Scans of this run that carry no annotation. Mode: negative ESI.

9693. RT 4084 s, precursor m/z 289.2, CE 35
271.2;100

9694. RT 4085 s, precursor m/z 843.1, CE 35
789.7;22,782.4;25,780.9;25,779.3;26,771.5;100,751.4;21,679.5;27,661.0;38,645.6;14,638.8;14,626.7;6,501.5;48,264.1;34

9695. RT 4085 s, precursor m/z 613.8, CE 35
598.0;10,595.5;100,581.1;36,577.2;55,576.6;56,571.4;18,570.4;24,567.4;83,559.2;46,556.4;22,554.7;27,546.5;43,523.1;39,514.2;27,507.9;16,490.5;16,478.5;8,475.3;46,469.3;15,466.1;22,443.1;12,428.4;38,392.4;16,385.0;14,345.2;32,340.9;52,329.3;12,325.2;24,311.4;18,306.1;9,300.6;40

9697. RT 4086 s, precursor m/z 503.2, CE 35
485.6;6,485.0;30,475.4;5,473.2;14,459.4;13,457.4;17,456.6;8,440.4;6,431.1;5,415.2;6,411.3;8,357.4;4,341.3;11,325.5;14,323.1;100,293.2;8,281.0;10,261.0;5,221.1;26,178.9;23,170.8;4,160.9;20,143.1;4

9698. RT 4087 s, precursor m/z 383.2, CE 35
365.3;7,339.3;51,321.3;100,295.2;10

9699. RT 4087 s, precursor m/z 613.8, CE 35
596.7;83,595.0;52,590.6;100,586.3;65,584.3;16,578.5;24,569.4;66,567.2;34,561.8;17,552.6;23,545.6;98,539.2;12,533.3;10,523.4;14,517.3;21,500.6;15,493.5;11,485.3;10,481.4;6,478.6;8,470.3;22,467.0;21,462.4;26,440.5;22,271.5;23,253.2;26,237.3;23

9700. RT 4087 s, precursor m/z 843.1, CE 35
811.7;32,806.2;52,797.3;55,795.3;42,781.4;94,775.0;100,746.4;27,665.5;38,631.5;81,488.5;68,476.4;25,473.6;41,408.5;38,307.3;40

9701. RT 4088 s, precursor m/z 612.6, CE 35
595.5;86,594.4;91,593.3;20,592.3;56,577.3;60,576.7;45,568.1;37,567.1;26,565.9;94,553.9;15,551.2;44,550.3;21,549.4;25,544.2;31,540.6;96,529.8;53,529.2;39,524.2;8,522.1;21,510.5;15,484.2;33,480.5;100,474.9;11,457.0;10,454.9;26,439.0;29,434.3;26,428.3;16,423.1;74,421.6;18,415.3;13,413.0;12,410.1;22,398.3;33,296.3;13,272.2;26

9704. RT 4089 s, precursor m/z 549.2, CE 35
531.0;9,513.1;4,505.3;10,503.3;100,491.7;8,440.2;7

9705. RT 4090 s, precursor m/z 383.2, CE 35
365.2;11,339.3;41,321.2;100,311.3;7,295.2;8

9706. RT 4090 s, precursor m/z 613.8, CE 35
597.3;14,596.4;100,595.3;98,586.3;9,583.1;12,579.3;24,577.4;25,570.3;53,567.5;24,551.2;8,550.3;18,541.7;24,539.9;31,524.3;14,502.6;11,485.7;33,478.2;6,475.4;7,470.5;19,458.3;44,454.1;37,449.4;11,447.7;14,443.3;15,424.3;22,420.2;11,364.0;20,324.1;8,313.1;6,309.9;12,284.9;19,247.0;15,192.1;10

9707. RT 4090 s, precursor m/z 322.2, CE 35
278.3;4,172.0;22,130.1;100

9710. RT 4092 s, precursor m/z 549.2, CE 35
531.1;8,503.2;100,301.1;5

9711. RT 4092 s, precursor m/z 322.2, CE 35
305.2;6,278.3;6,172.1;25,130.0;100

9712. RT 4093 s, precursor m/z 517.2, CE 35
473.5;100,471.3;25,455.4;8,453.3;10,429.1;19

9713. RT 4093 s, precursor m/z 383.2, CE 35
365.0;6,341.0;6,339.2;49,323.3;6,321.2;100,311.4;4,295.4;6,293.3;4

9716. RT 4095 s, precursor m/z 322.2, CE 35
278.2;5,172.1;28,130.1;100,128.0;4

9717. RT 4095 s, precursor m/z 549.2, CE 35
540.2;5,531.4;11,530.8;11,505.2;5,503.4;100,489.7;5,217.1;4

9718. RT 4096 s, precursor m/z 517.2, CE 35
473.4;100,471.4;20,455.4;8,429.3;4

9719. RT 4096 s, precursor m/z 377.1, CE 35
361.5;7,360.2;17,359.2;44,358.3;31,349.1;8,343.4;17,341.1;76,333.3;13,330.9;8,323.2;20,317.0;5,315.4;4,309.3;5,304.6;13,290.0;5,287.0;24,280.7;17,277.0;4,271.0;4,269.1;6,262.7;12,250.7;18,248.4;4,232.0;4,221.0;9,220.3;4,215.1;20,197.9;6,179.0;100,160.9;95,143.1;7,118.9;9,112.9;5

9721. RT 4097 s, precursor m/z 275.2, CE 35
257.2;100,255.0;10,244.9;10,231.1;14,229.2;8,113.0;6,109.0;11

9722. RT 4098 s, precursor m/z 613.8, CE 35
599.3;35,596.4;17,595.4;100,585.1;63,584.2;13,578.0;33,570.4;15,569.0;60,568.2;25,567.2;35,566.1;20,555.9;8,551.8;24,542.1;9,541.3;23,538.2;21,529.4;13,524.2;72,512.3;9,506.9;5,495.2;9,478.4;67,465.7;24,458.6;9,453.2;45,451.3;8,435.4;9,433.4;21,394.0;22,358.5;16,353.3;12,316.3;7,289.2;14,282.9;10,255.1;10

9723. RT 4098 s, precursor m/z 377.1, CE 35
368.2;9,359.4;52,358.3;11,357.0;11,343.4;5,341.2;80,339.4;4,335.2;6,333.1;35,331.2;39,323.1;7,319.0;9,317.4;7,316.0;8,315.3;11,293.2;4,287.2;10,280.9;10,275.1;5,271.7;10,262.9;19,258.1;6,253.6;4,250.9;9,243.5;4,229.2;6,221.0;15,179.0;100,178.3;9,170.2;7,161.0;58,143.1;19,119.1;8,113.1;8

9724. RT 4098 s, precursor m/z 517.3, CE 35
499.2;8,473.4;100,455.2;5

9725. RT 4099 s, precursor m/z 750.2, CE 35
732.9;100,731.9;50,722.8;13,708.1;46,706.5;25,692.3;23,691.1;40,662.9;43,601.5;20,583.2;27,548.4;54,509.3;20,504.3;35,497.2;25,489.2;25,393.2;90

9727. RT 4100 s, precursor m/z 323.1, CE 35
305.1;49,293.2;5,279.1;5,277.1;6,275.0;7,235.2;10,233.1;73,221.1;15,203.1;9,179.0;18,173.0;5,172.1;8,167.1;4,161.0;100,143.0;25,131.1;9,130.0;52,125.0;5,113.0;28,100.9;22

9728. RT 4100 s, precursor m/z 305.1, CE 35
289.3;4,287.2;49,286.3;100,285.0;9,277.3;7,275.1;12,263.2;7,261.3;5,260.6;4,259.3;8,258.7;4,245.1;9,239.2;6,233.1;10,217.1;11,215.0;20,197.0;7,179.0;9,175.1;10,160.9;11,153.0;7,142.9;37,127.0;15,125.1;9,113.0;5,100.9;10

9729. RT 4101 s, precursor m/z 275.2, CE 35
257.2;100,231.0;26,229.1;7,215.1;11,213.0;8,205.1;5,201.0;6,161.0;5,121.0;5,112.9;8,109.1;9

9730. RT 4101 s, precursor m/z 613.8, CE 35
613.5;16,596.5;30,595.6;100,593.5;23,586.5;30,571.8;11,570.3;10,569.2;16,568.1;24,565.3;23,554.0;26,539.4;13,527.2;21,523.1;16,497.4;10,486.2;8,478.5;25,452.1;56,450.6;13,441.5;24,411.5;16,401.3;9,395.2;12,391.2;13,359.1;9,357.2;9,341.2;8,298.2;9,293.1;20,271.0;54,256.5;11

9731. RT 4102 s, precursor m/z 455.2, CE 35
437.1;6,409.2;10,275.2;100,179.1;6

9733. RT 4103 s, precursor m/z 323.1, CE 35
305.2;49,279.2;5,277.2;5,275.1;6,263.1;4,235.1;9,233.0;73,221.0;19,215.1;4,203.1;8,179.0;12,172.0;9,167.1;5,161.0;100,158.9;4,142.9;25,131.1;8,130.0;49,124.9;6,119.0;5,112.9;27,101.0;22

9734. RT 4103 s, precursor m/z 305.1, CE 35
287.2;93,286.2;100,285.3;7,277.2;10,275.2;19,264.4;5,263.1;56,261.3;15,251.3;8,245.2;12,232.8;5,231.1;7,227.1;6,221.0;10,217.0;6,215.0;24,211.1;7,207.2;7,197.0;9,187.0;7,185.0;9,178.9;9,174.8;6,169.1;10,166.9;12,161.0;25,155.0;14,145.0;10,143.0;40,139.0;8,129.0;5,126.9;20,125.0;41,112.9;21,100.9;11,96.9;5

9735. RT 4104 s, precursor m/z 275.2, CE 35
259.0;7,257.1;100,247.2;7,233.0;5,231.1;14,229.0;18,203.1;8,185.1;8,154.9;6,119.1;4,112.9;7,109.0;9

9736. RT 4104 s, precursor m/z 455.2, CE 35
437.1;9,411.4;5,409.3;4,408.4;4,293.3;6,275.2;100,178.8;7

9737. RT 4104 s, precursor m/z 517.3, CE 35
473.4;100,455.4;8

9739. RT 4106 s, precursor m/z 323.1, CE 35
305.2;57,293.2;7,279.2;5,277.2;8,275.2;5,263.1;4,251.2;4,235.1;7,233.1;89,221.0;14,203.1;15,179.0;25,173.1;6,172.1;15,167.0;5,160.9;100,155.1;5,143.0;20,131.0;18,130.0;38,124.9;8,119.0;4,112.9;33,101.0;22

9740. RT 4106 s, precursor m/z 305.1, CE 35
288.3;4,287.2;73,286.2;100,274.9;17,263.2;79,261.1;9,245.1;23,231.1;5,215.0;13,196.9;11,179.0;19,168.8;4,161.0;28,159.0;5,154.9;6,143.0;54,140.9;4,139.0;6,127.0;17,124.9;15,113.0;20,101.0;9,97.0;6

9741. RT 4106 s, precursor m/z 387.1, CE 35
371.3;7,369.3;32,368.4;12,359.1;8,351.2;14,343.1;9,341.0;100,333.4;5,325.6;6,301.0;6,179.0;6

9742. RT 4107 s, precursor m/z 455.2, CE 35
436.9;9,409.5;6,408.8;9,275.2;100,179.0;4

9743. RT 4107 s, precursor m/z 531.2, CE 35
513.1;23,501.6;4,501.0;15,489.3;38,487.4;16,486.4;12,485.3;8,483.4;4,472.9;9,471.3;56,469.2;5,463.0;8,445.4;6,442.5;6,429.5;5,427.3;100,369.2;5,359.4;4,351.2;4

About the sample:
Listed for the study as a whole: food metagenome, blank sample
Mass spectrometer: LTQ-FT (Thermo Fisher Scientific)
This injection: food: Honey; organism: food metagenome
Study: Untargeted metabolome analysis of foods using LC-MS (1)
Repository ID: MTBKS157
